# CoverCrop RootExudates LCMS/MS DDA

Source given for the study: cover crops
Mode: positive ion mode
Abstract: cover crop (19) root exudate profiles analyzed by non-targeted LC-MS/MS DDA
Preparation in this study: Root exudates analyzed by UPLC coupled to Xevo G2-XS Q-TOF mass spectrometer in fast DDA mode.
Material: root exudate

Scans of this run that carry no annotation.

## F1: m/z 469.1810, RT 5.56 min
strong (>30%): 225.0754
medium (5-30%): 98.0949 105.0707 139.0167 171.1016 184.1336 196.1027 207.0705 215.1314 226.0774 228.1560 241.0858 250.1733 259.1642 263.0881 267.1219 267.1360 272.0953 297.2378 303.1042 307.1468 325.2791 356.1005 357.0845 365.1189 369.1713 369.1833 387.2044 388.1761 406.7665 412.2484 416.2951 424.2326 433.0869 439.1708 451.1930

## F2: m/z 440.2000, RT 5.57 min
strong (>30%): 114.0918 150.0952 157.0509 168.1424 172.1622 189.0522 190.0660 196.0927 196.1044 212.1759 223.1484 229.1101 268.2137 279.2141 340.1874 356.1020
medium (5-30%): 100.1157 110.0613 132.1276 147.0738 148.1324 163.1523 207.0816 208.0677 209.0890 209.1657 272.1610 309.2444 310.0427 320.2141 323.2435 327.2757 358.1878 399.2076 400.2510 422.2302

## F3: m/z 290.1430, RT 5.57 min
strong (>30%): 97.0165 102.0455 105.0606 105.0728 106.0681 114.1297 122.0637 131.0495 135.0759 144.0956 147.1130 163.0134 167.0296 170.1067 181.0159 186.1384 187.1203 191.1166 193.0617 200.1516 203.1041 208.0636 208.1346 209.0974 209.1297 212.1424 225.1681 230.1267 232.0979 245.1217 254.1902 261.1110 264.1431 268.1230 272.2032 273.1275

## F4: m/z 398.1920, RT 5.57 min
strong (>30%): 64.9340 95.0847 98.1067 114.0948 125.0649 135.0772 161.1378 187.1215 214.9229 236.1165 299.0757 317.1597 317.1908 329.8469 398.1945
medium (5-30%): 98.9908 105.0361 107.0862 111.0717 112.1131 133.0969 137.1282 223.1341 229.0993 254.1501 265.2329 276.1389 288.8763 310.9993 313.1007 315.2175 336.2584 345.2365 351.8255

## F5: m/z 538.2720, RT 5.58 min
strong (>30%): 538.2959
weak (<5%): 537.7771 537.7956

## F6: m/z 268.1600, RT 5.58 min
strong (>30%): 105.0703 123.0817
medium (5-30%): 79.0566 81.0700 91.0554 95.0858 100.1122 105.0783 107.0831 124.0893 124.1109 124.1203 133.0664 145.1053 150.0613 151.0766 151.1262 152.1113 181.0523 214.1221 239.1253 250.1383 250.1476 250.1608 251.1570
weak (<5%): 67.0527 100.1198 111.9138 131.0489 138.1309 150.0949 151.0666 197.0700 197.1455 213.0506 213.1521

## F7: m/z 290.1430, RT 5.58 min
strong (>30%): 84.0845 91.0554 109.0459 112.1152 127.0523 130.0706 133.0472 147.0865 150.0841 161.0779 169.0676 179.1365 208.1317 208.1614 209.1695 232.0871 233.1180 244.1241 244.2150 254.1913 272.2399
medium (5-30%): 103.9871 123.0624 129.0231 147.0087 162.0924 165.0803 167.0341 179.0996 190.0670 191.0577 221.1369 244.9826 250.0697 254.2031 272.1572

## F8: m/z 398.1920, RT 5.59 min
strong (>30%): 79.0576 119.0844 123.0411 123.0845 125.9688 149.1008 177.1198 207.0742 210.1594 212.2060 213.1205 222.1102 227.1255 232.1415 233.1472 255.1966 255.2337 262.1924 268.1233 279.2180 292.1664 305.0435 312.1696 317.1023 317.1824 333.6502 353.1377 360.7595 362.1713 362.2534 365.1935
medium (5-30%): 114.0982 176.0792 195.0758 264.0330 316.2154

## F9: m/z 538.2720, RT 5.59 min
strong (>30%): 538.2956
weak (<5%): 537.7896

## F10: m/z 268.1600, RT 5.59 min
strong (>30%): 105.0674 105.0763 123.0791 151.0808
medium (5-30%): 81.0684 99.0514 100.1128 105.0389 106.0744 114.0975 121.0985 123.0134 124.1151 131.0903 132.9899 134.0694 135.1194 135.8930 140.1091 142.1229 148.0924 152.1023 154.0612 182.0636 185.0966 187.0821 195.0695 209.0437 210.0880 211.1019 212.1260 234.1308 235.1387 250.1281 250.1757 253.1569

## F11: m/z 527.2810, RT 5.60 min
strong (>30%): 89.0600 133.0876 144.0763 177.1143
medium (5-30%): 114.0733 122.0686 166.0823 166.0939 177.1037 207.0675 211.0780 222.1454 285.1674 309.1894 383.3001 416.1604 417.1542 435.2151 510.2931 518.2532 525.2975

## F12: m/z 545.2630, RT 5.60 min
strong (>30%): 133.0873 229.0281 305.1999 319.2429 331.2580 516.2768 516.2919

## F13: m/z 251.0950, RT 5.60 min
strong (>30%): 222.1286 223.1358 236.1437
medium (5-30%): 77.0410 91.0465 95.0536 99.0849 106.0668 106.0786 109.0688 116.0673 124.0752 131.0899 133.0355 136.9972 138.9632 142.0853 143.0908 151.0983 152.0317 152.9740 155.0598 160.1179 164.0091 195.1095 204.1430 205.1686 208.1130 208.1231 209.0974 210.1127 224.1749 233.2126 234.0921 237.1448 237.1576

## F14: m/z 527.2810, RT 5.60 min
strong (>30%): 89.0624 133.0866 144.0770
medium (5-30%): 114.0718 131.0769 133.0808 134.0883 158.1055 166.0940 177.1134 185.0840 188.1030 207.0605 209.1249 234.1073 236.9837 251.1292 254.1404 265.1157 391.2024 415.1214 434.1773 489.3067 510.2525 527.2794

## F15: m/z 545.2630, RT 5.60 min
strong (>30%): 363.8538 464.2551 516.2848 516.7859

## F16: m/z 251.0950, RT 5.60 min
strong (>30%): 81.0733 210.1261 222.1278 223.1311 236.1481 237.1499
medium (5-30%): 82.0776 91.0541 95.0850 96.0816 99.0804 105.0378 107.0795 120.0887 121.0711 123.0884 145.1025 149.0295 151.0092 151.0829 151.0965 153.0174 155.0887 167.0004 172.0869 174.0415 187.1448 191.1131 195.1035 200.0492 206.1104 207.0938 208.1138 223.1389 224.1456 235.1236

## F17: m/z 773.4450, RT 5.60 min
strong (>30%): 773.4510
weak (<5%): 118.0894 309.1110 321.2535 358.1632 520.2355 530.1262 538.7982 539.2250 598.0093 657.9559 664.2479 669.7808 676.0591 678.1774 703.4427 725.1603 764.8322

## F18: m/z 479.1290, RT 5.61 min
strong (>30%): 265.1077
medium (5-30%): 207.0680 266.1108
weak (<5%): 149.0253 179.0311 189.0569 189.0646 208.0702 215.0533 229.0503 266.1244 305.0981 305.1122 375.1069 421.1171

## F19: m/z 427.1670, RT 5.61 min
strong (>30%): 197.0788 231.1204 253.1053
medium (5-30%): 86.0651 99.0493 100.1097 100.1155 153.0944 157.0878 159.0803 174.0755 175.0753 183.0662 198.0673 210.1564 211.1619 218.7899 224.1511 231.0681 233.0471 239.0966 242.2040 245.1472 247.0964 254.1073 260.9816 299.1500 300.1493 310.0472 365.2005 367.2043 373.7227 381.2193 387.1866 391.2212 409.1830

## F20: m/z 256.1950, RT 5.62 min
strong (>30%): 112.1130 127.1144
medium (5-30%): 83.0820 83.0866 84.0901 113.1127 113.1206 127.1227 135.0871 184.1232 213.1154 228.1752 238.1573
weak (<5%): 55.0531 55.0572 79.0530 95.0849 109.0985 126.0584 126.9507 129.0700 140.9971 156.0826 156.1408 158.1091 165.0309 167.0666 169.1371 186.0994 191.0033 198.1358 209.1149 222.1209 226.1572 244.2537 253.1066

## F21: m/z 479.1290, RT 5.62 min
strong (>30%): 265.1079
medium (5-30%): 207.0663 266.1103
weak (<5%): 149.0228 189.0556 208.0739 215.0511 215.0631 229.0514 375.1069 421.1140 462.1388

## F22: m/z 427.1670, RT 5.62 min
strong (>30%): 197.0766 253.1044
medium (5-30%): 84.0872 89.0627 99.0466 108.0624 112.1115 114.0928 138.1336 157.0865 171.0995 179.1277 183.0582 185.1199 192.1357 197.0840 198.1343 209.0918 210.1469 230.1117 231.1297 231.1396 239.0901 248.7227 254.1162 267.1196 271.1046 281.1259 309.1231 310.1891 324.1981 387.1584 391.2716 392.2195 409.1921 410.1587

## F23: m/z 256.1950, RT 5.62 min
strong (>30%): 112.1129 112.1198 127.1132
medium (5-30%): 79.0586 83.0895 91.0584 93.0772 109.1032 113.1127 128.1203 129.0714 135.0114 135.0755 144.0812 157.1074 171.1041 172.1129 174.1600 185.1297 199.0820 199.1553 222.1210 223.1316 226.1653 238.1497 238.1613 240.1836
weak (<5%): 55.0573 67.0542 83.0731 83.0861 98.0344 142.0636 170.0364 184.0905 195.0907

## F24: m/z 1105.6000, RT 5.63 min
strong (>30%): 423.3646
medium (5-30%): 205.1962 309.1273 405.3564 424.3634 441.3700 442.3775 581.3842 581.4013 582.3868 599.3799 599.4013 600.3952 959.5105 959.5371
weak (<5%): 163.0585 163.0654 309.1155 383.3438 406.3629 424.3850 485.1578 567.4011 582.4106 585.4333 603.4233 617.3981 617.4205 717.0416 731.5127 767.4866 779.4691 797.4702 797.4963 798.4771 960.5204

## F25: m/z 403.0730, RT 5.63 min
strong (>30%): 149.0243 171.0050 207.0675 229.0486
medium (5-30%): 95.0914 157.0525 179.0322 207.0791 208.0686 230.0448 271.1863 305.1616
weak (<5%): 73.0315 84.0844 96.0930 98.0967 99.0107 100.1099 123.0423 148.0811 150.0301 171.9937 177.1151 179.1051 185.0855 191.0950 230.0544 255.1158 266.1178 304.0162 319.0981 326.0913 331.2119 347.1263 384.2106 393.2204

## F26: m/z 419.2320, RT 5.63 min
strong (>30%): 104.0773 135.0826 147.0808 182.0773 182.1569 207.0714 210.1229 211.1535 221.1638 245.1363 261.0912 285.1484 287.9775 331.2327 361.1652 376.3065 376.9348 377.1768 383.1805 401.1797

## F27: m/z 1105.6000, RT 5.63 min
strong (>30%): 423.3619 424.3674 441.3742
medium (5-30%): 129.0595 147.0674 309.1226 339.0930 365.3278 405.3410 405.3550 405.3713 406.3608 423.3838 424.3822 442.3752 581.3879 587.4337 599.3926 600.3984 605.4396 779.4529 959.5329 960.5152 1009.9023
weak (<5%): 141.0243 191.1780 207.0936 219.1784 305.0885 365.3132 485.1561 585.4232 779.4843 781.4803 862.4380 930.9315

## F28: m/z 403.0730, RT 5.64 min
strong (>30%): 149.0235 171.0038 207.0660 229.0476
medium (5-30%): 83.0865 134.9483 157.0585 191.0393 208.0689 212.0806 230.0584 287.0641 287.1510 304.1883 363.2165 375.0963
weak (<5%): 81.0013 93.0722 99.0160 124.1126 146.1115 148.0833 165.1120 186.0591 190.0215 212.1699 247.0545 265.1031 276.0455 290.2278 305.1947 316.0387 321.1901 359.1099 366.0992 367.2180

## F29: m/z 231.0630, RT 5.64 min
strong (>30%): 125.0160 153.0466
medium (5-30%): 150.1285
weak (<5%): 105.0680 105.0763 109.0176 109.0256 126.0207 154.0448 154.0576

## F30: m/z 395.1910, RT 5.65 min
strong (>30%): 89.0591 114.0577 125.0963 133.0827 169.0209 169.0620 222.1986 245.1112 249.1697 263.1387 275.0948 277.0954 293.1735 305.1324 305.1419 305.1667 313.1972 320.1716 329.1662 329.6959 331.2129 346.1665 349.1913 350.1826 351.1774 354.1927 359.2012 373.1949 373.7021 393.2148

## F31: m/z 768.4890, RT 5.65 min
strong (>30%): 89.0631 751.4707 768.4997
medium (5-30%): 113.0987 130.0610 133.0835 133.0893 177.1061 177.1149 219.1257 221.1286 231.1564 245.1785 265.1657 275.1843 309.1971 363.2356 415.2619 451.2983 464.3157 469.2929 513.3237 520.0192 545.0583 561.1339 602.4908 615.2536 621.4490 632.6932 641.4315 663.4254 702.3227 706.3329 752.4793 753.4935
weak (<5%): 365.1878

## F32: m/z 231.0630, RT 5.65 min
strong (>30%): 125.0156 153.0469
medium (5-30%): 109.0223
weak (<5%): 105.0698 126.0173 150.1290 154.0497

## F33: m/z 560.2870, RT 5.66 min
strong (>30%): 560.3071
weak (<5%): 559.7996

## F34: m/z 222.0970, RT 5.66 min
strong (>30%): 207.1055
medium (5-30%): 166.0791 206.0917 206.1010 208.1083
weak (<5%): 165.0709 179.0865 191.0738 192.0790 220.1091

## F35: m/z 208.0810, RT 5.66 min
strong (>30%): 84.9598 193.0885
medium (5-30%): 152.0639 165.0689 166.0812 192.0764 193.0983 206.0960
weak (<5%): 77.0400 79.0568 85.9674 91.0507 128.0615 135.0512 153.0764 167.0805 181.0863 194.0927

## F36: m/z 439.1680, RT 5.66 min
strong (>30%): 149.0220 149.0295 189.0544 207.0675 359.2331
medium (5-30%): 99.0079 114.0905 121.0286 157.0504 167.0563 189.0658 195.0641 208.0626 209.0777 245.1563 247.0945 247.1029 265.1003 265.1156 277.0648 277.0778 340.0729 340.0956 360.2347
weak (<5%): 111.0431 133.0996 150.0262 156.1407 173.0683 196.1680 197.0851 208.0745 209.1724 376.2155 400.0635 422.2216

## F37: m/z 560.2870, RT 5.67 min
strong (>30%): 560.3082
weak (<5%): 559.7975

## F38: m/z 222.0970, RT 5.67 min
strong (>30%): 207.1055
medium (5-30%): 165.0698 166.0770 206.0946 206.1018 208.1087
weak (<5%): 192.0779 208.1186 220.1153

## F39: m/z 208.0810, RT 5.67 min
strong (>30%): 84.9603 193.0883
medium (5-30%): 152.0619 165.0689 192.0840 194.1010
weak (<5%): 132.0570 153.0743 166.0685 167.0719 190.0701 191.0747 194.0893 206.0940

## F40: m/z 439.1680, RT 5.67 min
strong (>30%): 149.0238 207.0651 359.2301 359.2467
medium (5-30%): 114.0922 149.0317 150.0262 157.0532 189.0561 190.0547 195.0675 208.0700 209.0774 228.1674 247.0914 248.0960 265.1023 265.1140 277.0889 326.2908 340.0812 341.0917 360.2302 360.2490
weak (<5%): 112.0513 121.0345 189.0423 208.0817 217.1380 251.1556 253.1080 266.1073 277.0756 357.1669 399.2018 404.2406
